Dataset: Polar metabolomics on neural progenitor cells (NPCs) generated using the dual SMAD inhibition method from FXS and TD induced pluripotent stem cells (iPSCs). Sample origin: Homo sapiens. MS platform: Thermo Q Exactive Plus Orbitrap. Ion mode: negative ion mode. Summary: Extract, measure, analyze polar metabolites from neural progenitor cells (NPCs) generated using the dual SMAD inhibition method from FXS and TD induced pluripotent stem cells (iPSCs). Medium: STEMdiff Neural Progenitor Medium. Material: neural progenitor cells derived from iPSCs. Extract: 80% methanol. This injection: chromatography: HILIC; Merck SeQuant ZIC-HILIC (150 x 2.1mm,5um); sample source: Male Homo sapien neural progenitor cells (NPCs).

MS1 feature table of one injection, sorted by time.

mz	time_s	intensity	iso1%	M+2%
162.040	530	5.2e5	-	-
108.044	530	1.8e5	-	-
520.145	530	1.7e5	13	-
315.096	530	1.6e5	-	-
449.107	530	1.4e5	10	-
106.043	530	1.3e5	-	-
287.050	531	2.9e5	11	-
300.049	532	5.4e5	-	-
154.011	532	4.3e5	-	-
337.078	532	2.8e5	8	-
109.003	532	1.6e5	-	-
195.051	532	1.5e5	-	-
133.026	532	1.4e5	-	-
354.072	532	1.3e5	-	-
87.007	533	1.2e6	-	-
100.984	533	3.4e5	-	-
90.026	533	2.1e5	-	-
136.948	533	1.2e5	-	-
162.022	535	2.7e5	-	-
226.996	535	2.3e5	-	-
334.126	535	4.6e5	-	-
172.957	536	4.0e5	-	-
176.027	536	3.7e5	-	-
212.074	536	1.9e5	-	-
229.011	536	1.6e5	26	-
103.998	536	1.4e5	-	-
144.065	536	1.2e5	-	-
308.099	536	2.3e5	9	-
382.045	537	1.6e5	-	-
346.056	537	1.5e5	-	-
236.077	538	1.4e5	-	-
76.969	539	1.1e6	-	-
448.004	539	2.0e5	12	-
415.077	539	1.5e5	-	-
259.022	539	4.3e5	8	-
468.129	539	2.5e5	20	-
273.038	540	2.7e5	7	-
136.032	540	1.4e5	-	-
119.034	540	1.3e5	-	-
190.017	542	1.2e6	-	-
429.058	542	1.2e6	12	-
428.026	542	7.7e5	-	-
232.010	542	6.4e5	-	-
393.095	542	1.8e5	-	-
288.006	542	1.7e5	-	-
126.055	542	1.3e5	-	-
487.100	542	1.1e6	15	3
323.029	542	3.6e5	11	-
421.064	543	5.8e5	11	-
113.023	543	3.1e5	-	-
157.013	543	2.7e5	-	-
120.980	543	2.1e5	-	-
443.047	543	2.0e5	-	-
328.981	543	1.9e5	11	-
604.131	543	1.3e5	20	-
191.996	543	1.3e5	-	-
356.976	543	1.3e5	-	-
192.017	545	3.6e5	-	-
251.003	545	1.6e5	-	-
73.028	546	3.9e5	-	-
345.023	546	3.0e5	-	-
103.039	546	2.8e5	-	-
380.027	546	2.0e5	-	-
113.042	546	1.7e5	-	-
839.093	546	1.6e5	-	-
125.071	546	1.3e5	-	-
185.154	546	1.2e5	-	-
280.104	547	3.2e5	-	-
303.035	547	2.5e5	-	-
360.016	547	2.5e5	-	-
365.053	547	1.7e5	-	-
151.069	547	1.3e5	-	-
174.946	547	1.3e5	-	-
122.054	547	1.3e5	-	-
324.945	548	1.8e5	-	-
377.013	548	1.3e5	-	-
338.989	549	1.1e6	6	-
379.028	549	1.1e6	10	4
628.057	549	7.0e5	21	6
258.038	549	4.2e5	6	-
246.968	549	3.7e5	-	-
398.955	549	2.0e5	-	-
79.029	549	1.7e5	-	-
144.019	549	1.7e5	-	-
476.075	549	1.6e5	16	-
198.953	549	1.5e5	-	-
210.033	549	1.5e5	-	-
124.014	549	1.4e5	-	-
123.038	549	1.4e5	-	-
385.062	549	1.4e5	-	-
613.140	549	6.9e5	22	6
427.053	549	3.7e5	13	-
118.003	550	2.5e5	-	-
109.003	550	2.0e5	-	-
136.014	550	1.9e5	-	-
220.083	550	1.6e5	-	-
207.052	550	1.4e5	-	-
401.057	552	4.0e5	12	-
419.068	552	3.3e5	20	-
294.993	552	2.1e5	-	-
